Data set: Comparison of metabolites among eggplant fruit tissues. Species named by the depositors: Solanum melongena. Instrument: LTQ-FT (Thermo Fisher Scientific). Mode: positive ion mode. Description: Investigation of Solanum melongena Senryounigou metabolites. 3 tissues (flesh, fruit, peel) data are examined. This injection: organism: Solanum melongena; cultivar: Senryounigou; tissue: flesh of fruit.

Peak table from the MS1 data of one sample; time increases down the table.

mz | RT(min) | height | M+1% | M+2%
1103.621 | 13.24 | 4.7e2 | - | -
1119.779 | 13.29 | 8.8e2 | - | -
236.184 | 13.34 | 6.9e2 | - | -
1140.747 | 13.34 | 5.9e2 | - | -
810.483 | 13.34 | 5.7e2 | - | -
625.248 | 13.34 | 4.1e2 | - | -
631.199 | 13.38 | 2.2e3 | - | -
266.232 | 13.38 | 7.4e2 | - | -
376.053 | 13.38 | 6.8e2 | - | -
1148.764 | 13.38 | 6.7e2 | - | -
405.204 | 13.38 | 5.7e2 | - | -
552.355 | 13.43 | 1.1e3 | - | -
224.186 | 13.43 | 6.0e2 | - | -
1102.580 | 13.43 | 5.8e2 | - | -
1139.571 | 13.48 | 4.8e2 | - | -
810.308 | 13.48 | 4.3e2 | - | -
1118.774 | 13.53 | 1.2e3 | - | -
610.310 | 13.53 | 7.0e2 | - | -
540.612 | 13.57 | 2.1e3 | 93 | -
1101.535 | 13.57 | 8.3e2 | - | -
391.291 | 13.57 | 6.0e2 | - | -
811.393 | 13.62 | 6.3e2 | - | -
1103.752 | 13.62 | 5.9e2 | - | -
1140.700 | 13.62 | 5.7e2 | - | -
379.031 | 13.62 | 5.2e2 | - | -
626.279 | 13.67 | 8.1e2 | - | -
1119.640 | 13.67 | 6.3e2 | - | -
391.296 | 13.67 | 5.0e2 | - | -
540.593 | 13.67 | 4.2e2 | - | -
603.194 | 13.67 | 3.6e2 | - | -
235.177 | 13.72 | 1.2e3 | - | -
379.041 | 13.72 | 1.1e3 | - | -
1124.705 | 13.72 | 8.1e2 | - | -
811.330 | 13.72 | 5.1e2 | - | -
166.085 | 13.76 | 1.3e3 | - | -
377.041 | 13.81 | 8.4e2 | - | -
188.017 | 13.81 | 6.2e2 | - | -
810.349 | 13.86 | 1.1e3 | - | -
1102.541 | 13.86 | 6.5e2 | - | -
1140.570 | 13.86 | 4.3e2 | - | -
389.662 | 13.90 | 1.5e3 | - | -
389.160 | 13.90 | 9.6e2 | - | -
379.039 | 13.95 | 1.8e3 | - | -
166.086 | 13.95 | 1.3e3 | - | -
552.355 | 13.95 | 7.3e2 | - | -
1103.783 | 13.95 | 5.2e2 | - | -
603.219 | 14.00 | 2.8e3 | 26 | -
610.259 | 14.00 | 1.0e3 | - | -
1118.597 | 14.00 | 7.2e2 | - | -
405.203 | 14.00 | 4.7e2 | - | -
556.364 | 14.04 | 2.2e3 | - | -
1266.784 | 14.04 | 2.1e3 | - | -
1494.476 | 14.04 | 8.6e2 | - | -
1101.822 | 14.04 | 8.0e2 | - | -
166.083 | 14.04 | 7.5e2 | - | -
811.444 | 14.04 | 7.3e2 | 74 | -
166.086 | 14.08 | 2.4e3 | - | -
723.178 | 14.08 | 1.0e3 | - | -
391.291 | 14.08 | 7.0e2 | - | -
235.177 | 14.13 | 1.2e3 | - | -
198.185 | 14.13 | 9.2e2 | - | -
1118.551 | 14.13 | 4.7e2 | - | -
378.016 | 14.17 | 1.2e3 | - | -
705.166 | 14.17 | 1.1e3 | - | -
376.019 | 14.17 | 1.1e3 | - | -
758.215 | 14.17 | 8.7e2 | - | -
378.050 | 14.17 | 5.9e2 | - | -
1118.813 | 14.22 | 1.1e3 | - | -
463.135 | 14.22 | 9.4e2 | - | -
266.233 | 14.22 | 6.9e2 | - | -
609.320 | 14.22 | 5.0e2 | - | -
1104.711 | 14.27 | 7.0e2 | - | -
380.038 | 14.32 | 8.8e2 | - | -
378.015 | 14.32 | 8.8e2 | - | -
1000.351 | 14.37 | 1.9e3 | - | -
1139.738 | 14.46 | 1.1e3 | - | -
294.264 | 14.46 | 1.0e3 | - | -
391.294 | 14.46 | 4.6e2 | - | -
405.197 | 14.50 | 8.9e2 | - | -
810.484 | 14.50 | 6.1e2 | - | -
1139.563 | 14.50 | 6.1e2 | - | -
252.141 | 14.54 | 3.0e3 | - | -
266.232 | 14.54 | 1.4e3 | - | -
1102.580 | 14.54 | 5.2e2 | - | -
125.568 | 14.58 | 2.0e3 | - | -
1139.613 | 14.58 | 1.4e3 | - | -
1012.254 | 14.58 | 1.3e3 | - | -
641.417 | 14.62 | 2.2e3 | - | -
324.207 | 14.62 | 8.2e2 | - | -
125.569 | 14.66 | 2.1e3 | - | -
376.019 | 14.66 | 1.4e3 | - | -
125.566 | 14.66 | 8.4e2 | - | -
499.337 | 14.69 | 2.2e3 | - | -
252.147 | 14.69 | 2.2e3 | - | -
252.133 | 14.69 | 1.8e3 | - | -
1140.616 | 14.69 | 1.3e3 | - | -
198.185 | 14.69 | 7.7e2 | - | -
236.184 | 14.73 | 1.4e3 | - | -
377.041 | 14.73 | 1.3e3 | - | -
378.044 | 14.73 | 1.2e3 | - | -
1124.681 | 14.77 | 1.5e3 | - | -
378.015 | 14.77 | 9.7e2 | - | -
391.274 | 14.77 | 8.0e2 | - | -
631.199 | 14.81 | 2.4e3 | - | -
611.287 | 14.85 | 9.4e2 | - | -
235.186 | 14.85 | 5.3e2 | - | -
378.016 | 14.89 | 1.2e3 | - | -
610.299 | 14.89 | 6.0e2 | - | -
1147.760 | 14.94 | 1.1e3 | - | -
381.035 | 14.94 | 9.5e2 | - | -
380.027 | 14.94 | 7.5e2 | - | -
603.218 | 14.98 | 2.5e3 | - | -
377.030 | 14.98 | 3.8e2 | - | -
609.242 | 15.03 | 9.6e2 | - | -
1118.641 | 15.03 | 8.3e2 | - | -
1102.582 | 15.03 | 6.2e2 | - | -
235.188 | 15.03 | 5.6e2 | - | -
405.202 | 15.03 | 4.0e2 | - | -
822.303 | 15.07 | 1.8e3 | - | -
376.019 | 15.07 | 9.9e2 | - | -
541.282 | 15.07 | 9.6e2 | - | -
266.234 | 15.07 | 7.6e2 | - | -
249.206 | 15.12 | 1.1e3 | - | -
810.309 | 15.12 | 3.7e2 | - | -
235.175 | 15.17 | 7.9e2 | - | -
436.343 | 15.17 | 6.0e2 | - | -
626.280 | 15.17 | 5.8e2 | - | -
811.920 | 15.21 | 2.1e3 | - | -
188.018 | 15.21 | 3.9e2 | - | -
811.330 | 15.26 | 4.4e2 | - | -
711.261 | 15.30 | 1.1e3 | - | -
1101.535 | 15.35 | 9.2e2 | - | -
294.264 | 15.44 | 1.1e3 | - | -
376.019 | 15.49 | 1.3e3 | - | -
266.232 | 15.49 | 1.2e3 | - | -
663.239 | 15.49 | 1.0e3 | - | -
354.110 | 15.49 | 9.0e2 | - | -
1101.825 | 15.49 | 6.5e2 | - | -
610.234 | 15.49 | 6.1e2 | - | -
249.206 | 15.54 | 1.1e3 | - | -
405.448 | 15.54 | 7.2e2 | - | -
707.181 | 15.58 | 1.5e3 | - | -
330.088 | 15.58 | 1.3e3 | - | -
724.209 | 15.58 | 1.2e3 | - | -
660.100 | 15.58 | 9.9e2 | - | -
198.185 | 15.58 | 9.7e2 | - | -
405.203 | 15.58 | 7.3e2 | - | -
660.044 | 15.58 | 5.2e2 | - | -
541.281 | 15.62 | 1.1e3 | - | -
810.349 | 15.62 | 8.8e2 | - | -
610.269 | 15.62 | 6.6e2 | - | -
811.391 | 15.62 | 6.5e2 | - | -
1102.542 | 15.62 | 5.4e2 | - | -
324.207 | 15.66 | 8.5e2 | - | -
382.030 | 15.66 | 6.7e2 | - | -
564.192 | 15.70 | 1.5e3 | - | -
469.354 | 15.79 | 1.7e3 | - | -
444.154 | 15.79 | 1.1e3 | - | -
436.342 | 15.79 | 8.2e2 | - | -
1119.637 | 15.79 | 6.7e2 | - | -
294.264 | 15.84 | 1.3e3 | - | -
376.019 | 15.84 | 1.2e3 | - | -
517.267 | 15.89 | 1.6e3 | - | -
235.177 | 15.89 | 1.4e3 | - | -
1119.818 | 15.89 | 7.6e2 | - | -
1139.703 | 15.89 | 6.4e2 | - | -
534.182 | 15.98 | 2.0e3 | - | -
235.140 | 15.98 | 9.5e2 | - | -
235.147 | 15.98 | 8.7e2 | - | -
811.922 | 16.03 | 1.8e3 | - | -
448.180 | 16.03 | 1.1e3 | - | -
381.036 | 16.03 | 1.1e3 | - | -
454.135 | 16.03 | 7.3e2 | - | -
811.480 | 16.03 | 3.5e2 | - | -
1057.248 | 16.08 | 2.8e3 | 52 | -
377.031 | 16.08 | 4.5e2 | - | -
1102.825 | 16.13 | 4.5e2 | - | -
551.368 | 16.13 | 4.0e2 | - | -
205.096 | 16.17 | 1.7e3 | - | -
376.019 | 16.17 | 1.1e3 | - | -
304.641 | 16.17 | 9.8e2 | - | -
601.203 | 16.22 | 1.6e3 | - | -
1118.773 | 16.22 | 1.3e3 | 58 | -
304.634 | 16.22 | 1.3e3 | - | -
392.288 | 16.22 | 8.4e2 | - | -
1102.538 | 16.22 | 6.7e2 | - | -
472.245 | 16.27 | 2.3e3 | - | -
1103.753 | 16.27 | 5.5e2 | - | -
405.203 | 16.27 | 5.0e2 | - | -
1494.477 | 16.31 | 8.8e2 | - | -
1101.577 | 16.31 | 7.8e2 | - | -
1103.624 | 16.31 | 5.7e2 | - | -
811.375 | 16.35 | 8.6e2 | - | -
198.185 | 16.35 | 7.7e2 | - | -
604.197 | 16.35 | 6.9e2 | - | -
378.050 | 16.35 | 5.2e2 | - | -
540.947 | 16.46 | 1.8e3 | - | -
376.018 | 16.46 | 1.1e3 | - | -
198.185 | 16.46 | 8.8e2 | - | -
378.007 | 16.46 | 4.3e2 | - | -
